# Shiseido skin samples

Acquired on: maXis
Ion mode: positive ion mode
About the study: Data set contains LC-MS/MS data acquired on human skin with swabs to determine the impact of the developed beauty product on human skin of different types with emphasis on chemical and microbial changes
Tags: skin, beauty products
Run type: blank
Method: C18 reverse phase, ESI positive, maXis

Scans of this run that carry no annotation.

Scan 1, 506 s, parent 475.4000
above 50% of base peak at m/z 473.2878 475.3995.
10-50% at m/z 121.0123 137.0100 155.0165 199.9961 235.0421 239.1089 277.2060 291.1294 293.2467 308.9930 319.7886 338.1106 348.1904 391.2945 392.3189 403.2578 403.3096 413.2660 459.3105 472.3780 473.3625.
below 10% at m/z 207.1007 222.2244 249.9123 470.4912.

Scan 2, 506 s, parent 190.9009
above 50% of base peak at m/z 134.0661 154.9639 167.9498.
10-50% at m/z 149.9502.

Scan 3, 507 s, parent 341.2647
above 50% of base peak at m/z 341.2678.
10-50% at m/z 158.1629 191.1782 193.1306 197.0476 198.0466 239.1370 323.2155 339.2831.

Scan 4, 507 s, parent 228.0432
above 50% of base peak at m/z 228.0443.
10-50% at m/z 90.9764 201.0996 226.1053.
below 10% at m/z 175.0871 211.0973.

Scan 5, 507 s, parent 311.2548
above 50% of base peak at m/z 311.2550.
10-50% at m/z 97.1023 199.0565 269.2800 270.3087 278.1794 285.1760.
below 10% at m/z 242.9138 255.7563 309.1657.

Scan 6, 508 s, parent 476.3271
above 50% of base peak at m/z 459.2987.
10-50% at m/z 122.0138 153.0112 171.0154 172.0110 223.1164 235.0511 239.1225 291.1193 297.2422 338.1039 342.8333 347.1850 347.8130 348.1458 348.8128 353.9386 366.2035 371.1094 403.2410 404.2353 442.7685 459.2529 460.3045 474.2964.
below 10% at m/z 221.1071 394.2061 473.3151.

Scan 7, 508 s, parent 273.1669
above 50% of base peak at m/z 273.1661.
10-50% at m/z 97.1013 129.0187 147.0638 174.9860 190.0778 235.8980 269.8765 271.1502.
below 10% at m/z 255.8816.

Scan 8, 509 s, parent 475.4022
above 50% of base peak at m/z 171.0185 473.2954.
10-50% at m/z 106.0365 123.0116 137.0104 154.0104 154.9982 155.0182 173.0766 193.0428 235.0641 305.8386 311.2518 355.2298 364.8377 369.9588 387.7984 391.3090 432.7503 433.3012 433.9091 456.1074 458.2967 458.3888 459.2875 460.3072 472.3598 473.3815.

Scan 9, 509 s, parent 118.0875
above 50% of base peak at m/z 118.0866.
10-50% at m/z 115.9643.

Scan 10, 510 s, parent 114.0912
above 50% of base peak at m/z 114.0897.
10-50% at m/z 76.9459 86.0981.
below 10% at m/z 96.0791.

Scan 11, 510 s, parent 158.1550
above 50% of base peak at m/z 158.1531.
10-50% at m/z 157.0761.
below 10% at m/z 158.2346.

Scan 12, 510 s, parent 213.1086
above 50% of base peak at m/z 213.1098.
below 10% at m/z 95.9822.

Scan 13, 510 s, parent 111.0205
above 50% of base peak at m/z 83.0640.

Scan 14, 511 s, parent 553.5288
above 50% of base peak at m/z 280.2656 535.5222 553.5321.
10-50% at m/z 171.0021 203.9322 224.0606 233.1871 248.1388 262.9165 279.2788 281.2748 282.2792 283.2800 297.2899 299.3014 305.1368 341.3142 355.0595 373.1098 380.9030 411.9507 465.3456 536.5117 536.5542 537.0137 539.9830 551.3663 551.6327.

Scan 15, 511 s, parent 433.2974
above 50% of base peak at m/z 433.2962.
10-50% at m/z 111.1199 164.9933 165.9849 176.9845 196.9774 213.0060 228.9998 230.9991 247.0111 281.1076 282.8516 282.8793 413.3003 414.2573 416.0862 431.2196 431.2607.
below 10% at m/z 158.9617 178.1027 223.8884 233.9903 267.0989 361.0275 431.3399.

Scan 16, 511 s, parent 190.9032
above 50% of base peak at m/z 117.0635 148.0792.

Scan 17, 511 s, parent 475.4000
above 50% of base peak at m/z 475.4009.
10-50% at m/z 121.0150 129.0532 136.0031 139.0114 153.0049 171.0151 195.1526 201.1312 208.9518 223.0625 223.1158 239.1134 245.2268 413.8989 434.2994 435.3256 450.0023 457.3810 473.2910 473.3598 473.4716.
below 10% at m/z 89.0321 153.1908.

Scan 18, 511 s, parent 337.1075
above 50% of base peak at m/z 337.1060.
10-50% at m/z 111.1179 125.0243 133.0881 145.9050 225.0393 231.8739 297.1127 315.0308 320.3355 321.3127 335.3382.
below 10% at m/z 250.0775 274.8416 292.1497 319.2961.

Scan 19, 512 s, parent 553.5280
above 50% of base peak at m/z 280.2634 282.2783 535.5275 553.5353.
10-50% at m/z 117.0887 143.0623 221.1969 229.0141 279.2725 283.2885 297.2682 297.2943 299.0655 348.7106 355.0634 371.1108 430.2952 494.9865 507.4828 527.4938 536.5248 551.1645 551.3497 551.5103 551.6244.
below 10% at m/z 234.9779 283.1716 371.2364.

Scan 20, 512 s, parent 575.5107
above 50% of base peak at m/z 575.5093.
10-50% at m/z 573.5024.
below 10% at m/z 189.1203 231.2050 231.2339 233.1715 250.0593 292.0660 293.0014 296.2771 297.2903 298.3387 328.1709 340.0911 345.1098 371.1612 387.2090 511.1297 511.2750 533.6189 546.3474 572.5174 573.3123.

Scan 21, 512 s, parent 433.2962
above 50% of base peak at m/z 178.9983 194.9950 247.0128.
10-50% at m/z 154.1270 158.9164 182.9986 195.0750 196.9944 197.0130 217.0017 228.9978 232.9929 249.0266 252.8790 256.9648 262.8580 264.8301 265.0772 267.0959 268.0876 324.0497 347.7940 351.1881 353.2193 367.2665 413.2655 429.4570 431.2500.

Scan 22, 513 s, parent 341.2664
above 50% of base peak at m/z 341.2656.
10-50% at m/z 197.0452 339.2845.
below 10% at m/z 175.1321 214.0673 251.2367 283.2081 293.3029 339.2181.

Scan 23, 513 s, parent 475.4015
above 50% of base peak at m/z 473.2934.
10-50% at m/z 116.0618 121.0149 138.9876 153.0093 154.9331 158.9660 172.0135 172.1139 199.0585 235.0457 239.1105 241.9107 257.0117 272.0424 302.7000 339.1828 344.8192 359.2230 392.2958 414.7445 458.3115 459.3152 470.3881 471.3330 473.3940.
below 10% at m/z 389.7686.

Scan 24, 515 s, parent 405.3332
above 50% of base peak at m/z 405.3321.
10-50% at m/z 157.1231 375.8255.
below 10% at m/z 192.9984 360.1856 390.3696 403.3409.

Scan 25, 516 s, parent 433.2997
above 50% of base peak at m/z 247.0166 433.2963.
10-50% at m/z 101.0915 172.2048 179.0004 180.9818 192.9749 197.0172 210.9937 214.9823 215.0547 216.9949 228.9563 228.9980 248.0073 249.0730 267.0879 281.1105 283.0810 297.1097 302.0942 303.2274 373.7205 375.3046 394.2997 431.2649 431.3930 431.4305.

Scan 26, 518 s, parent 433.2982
above 50% of base peak at m/z 433.2957.
10-50% at m/z 178.9998 195.0010 196.9781 197.0262 213.0086 214.9776 225.1404 228.9963 247.0102 270.8698 276.1817 283.0826 283.1923 284.0861 368.8704 371.2324 391.3234 395.1502 404.3889 406.9171 431.2764.
below 10% at m/z 229.9730 248.9885 249.0182 315.1530 377.3537.

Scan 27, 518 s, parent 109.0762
above 50% of base peak at m/z 109.0758.
10-50% at m/z 98.5127.

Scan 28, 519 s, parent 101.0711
above 50% of base peak at m/z 101.0700.
10-50% at m/z 100.0741.
below 10% at m/z 101.0905.

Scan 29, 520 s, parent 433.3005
above 50% of base peak at m/z 281.1051 431.2533 433.2980.
10-50% at m/z 178.9992 194.0486 195.1315 195.9996 198.9996 206.8785 207.0801 213.0015 214.9854 229.0064 230.0057 231.0148 235.0193 267.0905 291.2139 297.0605 301.0969 320.8695 351.1711 361.1894 367.0705 381.0862 420.2467 431.1834 431.3213.

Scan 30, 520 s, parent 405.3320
above 50% of base peak at m/z 405.3358.
10-50% at m/z 149.0452 181.0731 184.8826 198.8750 241.0649 243.9888 295.0398 297.0696 327.2176 389.3574 403.2162 403.3573.
below 10% at m/z 267.1582 402.4113.
